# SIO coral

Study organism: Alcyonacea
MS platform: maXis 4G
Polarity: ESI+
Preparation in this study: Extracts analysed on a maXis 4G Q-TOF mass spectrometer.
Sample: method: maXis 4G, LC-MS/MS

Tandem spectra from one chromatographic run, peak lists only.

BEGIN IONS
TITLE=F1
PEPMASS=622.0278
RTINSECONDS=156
331.954 7
393.973 11
455.989 7
475.992 7
477.989 19
539.998 9
558.004 9
558.061 6
602.010 8
622.027 100
END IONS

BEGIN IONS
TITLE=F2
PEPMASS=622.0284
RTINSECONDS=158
185.951 9
268.982 7
269.940 8
311.949 7
393.970 9
413.979 13
455.981 7
475.989 6
540.003 16
622.029 100
END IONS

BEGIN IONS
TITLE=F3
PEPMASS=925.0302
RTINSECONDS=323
250.909 2
433.949 3
453.945 2
543.949 2
677.976 4
689.080 2
789.994 6
791.000 2
922.010 100
923.013 26
END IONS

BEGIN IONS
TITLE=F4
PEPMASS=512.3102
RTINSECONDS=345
137.131 27
239.241 42
266.142 46
266.284 26
313.271 100
314.275 42
331.287 70
332.289 41
507.502 28
512.312 55
END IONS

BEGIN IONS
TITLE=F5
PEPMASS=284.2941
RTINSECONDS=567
160.369 6
284.293 100
END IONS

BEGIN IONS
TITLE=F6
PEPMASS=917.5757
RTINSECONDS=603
219.174 24
415.176 100
416.177 27
471.233 56
527.296 79
528.298 18
563.220 24
693.359 27
731.409 20
749.416 61
END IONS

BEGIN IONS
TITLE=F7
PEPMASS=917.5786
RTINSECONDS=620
545.256 51
565.961 49
573.242 42
605.275 78
625.217 82
677.984 49
789.999 46
885.561 63
915.570 100
917.575 92
END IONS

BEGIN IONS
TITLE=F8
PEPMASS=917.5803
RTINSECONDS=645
156.108 61
565.195 64
580.259 68
584.390 63
589.226 83
593.201 100
625.216 69
640.250 86
643.234 71
700.956 68
END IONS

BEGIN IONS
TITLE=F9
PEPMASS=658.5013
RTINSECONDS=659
179.069 15
189.054 30
225.076 100
467.334 24
489.310 17
546.380 18
549.331 18
601.440 18
656.492 20
658.504 22
END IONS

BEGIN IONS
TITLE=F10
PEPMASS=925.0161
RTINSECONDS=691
595.497 20
625.546 100
626.554 39
627.549 53
628.551 17
643.564 28
922.006 38
922.493 49
923.008 50
925.012 20
END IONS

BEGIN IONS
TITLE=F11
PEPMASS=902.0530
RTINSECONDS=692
531.514 32
532.519 15
559.523 27
563.558 43
564.562 12
591.566 100
592.569 37
623.608 28
624.613 11
902.046 46
END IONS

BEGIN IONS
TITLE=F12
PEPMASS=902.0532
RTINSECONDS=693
531.514 29
559.525 35
563.559 41
564.562 24
591.568 100
592.572 50
593.577 18
623.611 50
624.609 22
902.052 82
END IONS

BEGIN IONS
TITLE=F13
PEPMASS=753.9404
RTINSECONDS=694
159.188 7
185.142 5
219.280 11
233.292 10
497.564 38
498.568 19
552.804 9
753.940 100
END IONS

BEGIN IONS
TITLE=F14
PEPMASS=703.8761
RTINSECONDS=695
163.161 6
328.315 6
479.505 12
480.516 7
576.755 7
591.694 26
592.695 18
594.684 7
701.502 8
703.877 100
END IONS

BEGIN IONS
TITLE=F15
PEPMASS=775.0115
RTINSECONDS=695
111.137 22
497.563 31
508.271 24
523.597 23
577.733 19
577.817 100
578.819 31
579.822 20
595.826 25
657.429 27
END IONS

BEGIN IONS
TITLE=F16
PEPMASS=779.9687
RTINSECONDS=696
97.080 4
185.139 7
243.211 4
299.212 4
475.579 3
497.564 34
498.574 7
523.598 21
524.598 8
779.970 100
END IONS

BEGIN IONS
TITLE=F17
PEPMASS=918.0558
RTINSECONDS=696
549.484 11
551.552 43
552.558 22
565.490 12
593.502 22
625.547 100
626.552 24
642.560 13
643.563 33
918.054 26
END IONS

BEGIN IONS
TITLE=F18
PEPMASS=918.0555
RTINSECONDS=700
549.490 17
565.493 21
583.515 15
593.505 26
625.545 100
626.554 18
642.549 19
643.569 29
644.572 19
903.996 15
END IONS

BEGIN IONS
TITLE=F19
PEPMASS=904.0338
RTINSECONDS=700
503.506 18
537.528 23
538.535 54
565.538 42
566.543 19
581.576 15
607.570 21
625.591 49
626.591 19
904.031 100
END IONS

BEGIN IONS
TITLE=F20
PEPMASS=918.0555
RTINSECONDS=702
503.506 22
552.558 23
565.536 31
579.561 71
580.565 32
607.570 39
639.612 53
640.618 21
886.012 19
918.056 100
END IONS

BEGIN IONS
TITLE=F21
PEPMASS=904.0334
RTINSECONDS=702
503.505 23
537.528 32
538.536 56
539.540 31
565.537 51
566.541 28
607.568 25
625.592 68
626.595 25
904.033 100
END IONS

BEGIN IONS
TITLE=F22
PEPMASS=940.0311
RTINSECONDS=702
525.483 6
555.477 11
556.479 9
574.542 6
601.542 100
602.544 41
603.546 21
604.552 8
629.554 10
940.030 24
END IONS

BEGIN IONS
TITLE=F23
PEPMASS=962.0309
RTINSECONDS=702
579.521 100
580.523 34
581.515 17
582.527 14
623.535 48
624.534 40
651.541 33
652.542 29
682.577 13
962.031 42
END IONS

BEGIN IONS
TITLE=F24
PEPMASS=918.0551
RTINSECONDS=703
503.504 15
552.558 17
565.538 34
579.560 61
580.565 34
606.560 13
607.568 32
639.613 44
640.615 16
918.055 100
END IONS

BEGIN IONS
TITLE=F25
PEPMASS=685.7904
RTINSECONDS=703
175.222 3
203.235 3
204.251 2
439.440 2
496.522 4
497.530 3
533.605 2
664.804 3
665.801 2
685.791 100
END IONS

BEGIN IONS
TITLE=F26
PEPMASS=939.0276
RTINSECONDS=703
525.481 9
555.477 9
556.473 7
574.539 9
601.542 100
602.545 31
603.544 19
604.548 10
629.550 15
939.029 25
END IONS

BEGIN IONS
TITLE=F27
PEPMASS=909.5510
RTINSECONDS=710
537.226 68
538.228 31
555.236 55
556.236 32
581.218 47
587.264 41
613.241 43
631.252 79
632.253 49
909.548 100
END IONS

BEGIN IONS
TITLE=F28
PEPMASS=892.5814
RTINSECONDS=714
591.259 46
592.263 75
593.266 25
609.268 28
610.272 31
611.278 13
871.563 8
888.572 100
889.576 55
890.577 15
END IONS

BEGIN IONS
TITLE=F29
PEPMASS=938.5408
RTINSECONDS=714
525.209 11
556.196 10
601.228 100
602.178 10
602.235 47
602.303 9
603.232 23
604.234 12
707.437 10
938.545 41
END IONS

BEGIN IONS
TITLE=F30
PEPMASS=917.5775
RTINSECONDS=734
479.247 9
551.266 100
552.268 70
553.277 22
579.258 8
607.250 11
639.282 27
640.282 13
830.569 17
917.576 51
END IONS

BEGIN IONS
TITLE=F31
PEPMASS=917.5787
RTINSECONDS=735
551.265 100
552.271 87
553.277 20
579.266 13
607.254 13
621.272 12
639.279 28
640.284 10
830.566 13
917.577 50
END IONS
